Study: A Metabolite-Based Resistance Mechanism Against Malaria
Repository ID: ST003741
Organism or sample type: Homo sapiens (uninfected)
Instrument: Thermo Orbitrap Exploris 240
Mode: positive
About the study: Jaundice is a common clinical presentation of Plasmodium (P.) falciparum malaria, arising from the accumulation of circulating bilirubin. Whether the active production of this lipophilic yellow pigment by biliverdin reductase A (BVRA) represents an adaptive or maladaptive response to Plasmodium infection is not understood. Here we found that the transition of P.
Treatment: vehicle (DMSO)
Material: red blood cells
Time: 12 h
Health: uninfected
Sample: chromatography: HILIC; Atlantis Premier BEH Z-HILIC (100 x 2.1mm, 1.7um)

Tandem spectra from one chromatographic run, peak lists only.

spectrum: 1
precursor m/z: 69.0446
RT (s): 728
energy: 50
| m/z | height (%) |
| ----- | ----- |
| 45.5149 | 12 |
| 64.1892 | 10 |
| 69.0448 | 100 |

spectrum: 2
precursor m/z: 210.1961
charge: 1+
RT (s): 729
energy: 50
| m/z | height (%) |
| ----- | ----- |
| 97.0531 | 67 |
| 106.9930 | 67 |
| 125.0478 | 72 |
| 139.1231 | 100 |

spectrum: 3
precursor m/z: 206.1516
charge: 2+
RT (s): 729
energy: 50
| m/z | height (%) |
| ----- | ----- |
| 57.2288 | 3 |
| 58.0651 | 28 |
| 60.0807 | 7 |
| 65.3696 | 3 |
| 66.4392 | 3 |
| 70.0650 | 18 |
| 84.0807 | 28 |
| 128.1071 | 4 |
| 184.1570 | 6 |
| 206.1519 | 100 |
| 241.1550 | 9 |
| 361.5659 | 3 |
| 366.8914 | 3 |

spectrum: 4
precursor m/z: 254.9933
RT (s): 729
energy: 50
| m/z | height (%) |
| ----- | ----- |
| 50.3451 | 36 |
| 56.8074 | 34 |
| 59.4537 | 34 |
| 155.9979 | 100 |
| 183.0104 | 43 |
| 239.1336 | 37 |

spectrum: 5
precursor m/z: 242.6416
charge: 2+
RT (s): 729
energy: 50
| m/z | height (%) |
| ----- | ----- |
| 58.0651 | 95 |
| 58.9955 | 12 |
| 67.0544 | 25 |
| 84.0806 | 100 |
| 88.0392 | 73 |
| 116.0343 | 12 |
| 123.1188 | 12 |
| 134.0448 | 20 |
| 153.6125 | 15 |
| 185.1294 | 25 |
| 195.1499 | 23 |
| 240.1702 | 47 |
| 302.4138 | 12 |
| 306.2169 | 32 |

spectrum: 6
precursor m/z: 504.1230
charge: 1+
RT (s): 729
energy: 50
| m/z | height (%) |
| ----- | ----- |
| 110.0712 | 100 |
| 122.1689 | 39 |
| 131.4734 | 44 |
| 156.0760 | 71 |
| 232.4342 | 41 |

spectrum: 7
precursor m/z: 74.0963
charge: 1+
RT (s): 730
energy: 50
| m/z | height (%) |
| ----- | ----- |
| 46.0651 | 11 |
| 74.0964 | 100 |

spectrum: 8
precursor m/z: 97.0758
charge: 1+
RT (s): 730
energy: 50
| m/z | height (%) |
| ----- | ----- |
| 97.0759 | 100 |

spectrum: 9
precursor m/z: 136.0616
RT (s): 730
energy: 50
| m/z | height (%) |
| ----- | ----- |
| 58.5917 | 10 |
| 136.0616 | 100 |

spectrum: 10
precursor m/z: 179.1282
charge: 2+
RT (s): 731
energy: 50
| m/z | height (%) |
| ----- | ----- |
| 70.3635 | 44 |
| 84.0808 | 100 |
| 94.8418 | 51 |
| 138.0522 | 51 |
| 179.1289 | 54 |
| 280.1242 | 48 |
| 312.3540 | 46 |
| 337.8932 | 47 |
| 355.2332 | 45 |

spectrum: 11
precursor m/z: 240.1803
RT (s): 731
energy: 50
| m/z | height (%) |
| ----- | ----- |
| 93.8074 | 74 |
| 97.2141 | 100 |
| 105.3383 | 77 |
| 117.9234 | 78 |
| 168.0449 | 83 |

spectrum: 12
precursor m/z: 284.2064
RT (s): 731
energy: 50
| m/z | height (%) |
| ----- | ----- |
| 60.7029 | 88 |
| 65.0630 | 94 |
| 73.5936 | 97 |
| 108.6212 | 93 |
| 145.3961 | 100 |

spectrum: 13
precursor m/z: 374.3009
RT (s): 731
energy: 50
| m/z | height (%) |
| ----- | ----- |
| 61.2774 | 80 |
| 79.3527 | 82 |
| 80.1286 | 79 |
| 104.2418 | 76 |
| 132.3866 | 81 |
| 137.0531 | 87 |
| 178.6365 | 84 |
| 246.9362 | 81 |
| 268.4441 | 87 |
| 341.6739 | 100 |

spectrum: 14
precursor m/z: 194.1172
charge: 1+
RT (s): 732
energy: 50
| m/z | height (%) |
| ----- | ----- |
| 58.0650 | 41 |
| 107.0492 | 30 |
| 135.0438 | 100 |
| 194.1175 | 67 |

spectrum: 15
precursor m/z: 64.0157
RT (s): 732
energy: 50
| m/z | height (%) |
| ----- | ----- |
| 45.4426 | 87 |
| 45.9527 | 100 |
| 47.6564 | 79 |
| 57.1699 | 81 |
| 61.8418 | 100 |

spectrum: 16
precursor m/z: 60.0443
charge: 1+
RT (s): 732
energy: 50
| m/z | height (%) |
| ----- | ----- |
| 42.0335 | 1 |
| 43.0178 | 33 |
| 60.0443 | 100 |

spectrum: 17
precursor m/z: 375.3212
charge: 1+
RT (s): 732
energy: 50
| m/z | height (%) |
| ----- | ----- |
| 66.6119 | 82 |
| 79.5070 | 88 |
| 130.3248 | 100 |
| 158.1690 | 87 |
| 160.1071 | 91 |
| 172.7545 | 81 |
| 317.1643 | 86 |

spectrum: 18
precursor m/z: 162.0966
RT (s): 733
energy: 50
| m/z | height (%) |
| ----- | ----- |
| 64.9985 | 2 |
| 86.0658 | 3 |
| 87.0737 | 10 |
| 97.9313 | 2 |
| 98.0617 | 7 |
| 100.0772 | 7 |
| 115.0879 | 100 |
| 128.0224 | 2 |
| 162.0972 | 14 |

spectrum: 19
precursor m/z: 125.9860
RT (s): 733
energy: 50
| m/z | height (%) |
| ----- | ----- |
| 71.8827 | 32 |
| 101.0429 | 32 |
| 108.0445 | 100 |

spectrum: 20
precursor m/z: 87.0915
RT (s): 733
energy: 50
| m/z | height (%) |
| ----- | ----- |
| 43.6644 | 47 |
| 52.0100 | 40 |
| 65.3242 | 48 |
| 87.0915 | 100 |

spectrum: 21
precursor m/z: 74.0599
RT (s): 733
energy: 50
| m/z | height (%) |
| ----- | ----- |
| 46.0651 | 100 |
| 74.0602 | 9 |

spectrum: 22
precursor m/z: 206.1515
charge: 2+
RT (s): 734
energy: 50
| m/z | height (%) |
| ----- | ----- |
| 58.0651 | 39 |
| 60.0807 | 9 |
| 70.0653 | 18 |
| 71.8732 | 5 |
| 84.0807 | 39 |
| 95.6767 | 4 |
| 138.0914 | 4 |
| 184.1573 | 10 |
| 206.1519 | 100 |
| 215.9291 | 5 |
| 241.1554 | 9 |
| 286.4003 | 4 |

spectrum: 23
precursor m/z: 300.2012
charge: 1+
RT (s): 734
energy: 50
| m/z | height (%) |
| ----- | ----- |
| 59.0300 | 94 |
| 61.8623 | 100 |
| 104.8960 | 85 |
| 156.5885 | 84 |

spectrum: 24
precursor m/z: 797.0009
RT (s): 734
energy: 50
| m/z | height (%) |
| ----- | ----- |
| 84.6032 | 93 |
| 86.6960 | 93 |
| 91.5497 | 100 |
| 114.6829 | 100 |
| 285.0026 | 85 |
| 369.9377 | 82 |
| 405.5030 | 96 |
| 406.8759 | 84 |

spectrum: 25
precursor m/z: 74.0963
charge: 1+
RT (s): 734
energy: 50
| m/z | height (%) |
| ----- | ----- |
| 46.0651 | 11 |
| 74.0964 | 100 |

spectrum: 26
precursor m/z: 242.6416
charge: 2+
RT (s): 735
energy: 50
| m/z | height (%) |
| ----- | ----- |
| 58.0650 | 73 |
| 67.0544 | 20 |
| 74.0238 | 15 |
| 84.0807 | 100 |
| 88.0392 | 63 |
| 134.0454 | 15 |
| 153.6127 | 28 |
| 185.1283 | 23 |
| 197.6440 | 12 |
| 240.1710 | 60 |
| 242.6422 | 25 |
| 306.2171 | 34 |
| 351.2374 | 17 |
| 369.2517 | 13 |

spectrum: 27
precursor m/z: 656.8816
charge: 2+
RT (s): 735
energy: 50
| m/z | height (%) |
| ----- | ----- |
| 896.8146 | 96 |
| 910.9012 | 100 |

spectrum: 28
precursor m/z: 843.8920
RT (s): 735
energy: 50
| m/z | height (%) |
| ----- | ----- |
| 110.0715 | 100 |
| 310.7545 | 88 |

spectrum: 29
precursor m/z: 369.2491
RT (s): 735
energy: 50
| m/z | height (%) |
| ----- | ----- |
| 58.0653 | 72 |
| 60.1935 | 43 |
| 66.8069 | 37 |
| 84.0808 | 67 |
| 96.4103 | 44 |
| 123.3653 | 41 |
| 369.2513 | 100 |

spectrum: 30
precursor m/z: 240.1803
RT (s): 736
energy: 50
| m/z | height (%) |
| ----- | ----- |
| 86.1285 | 100 |
| 86.5644 | 86 |
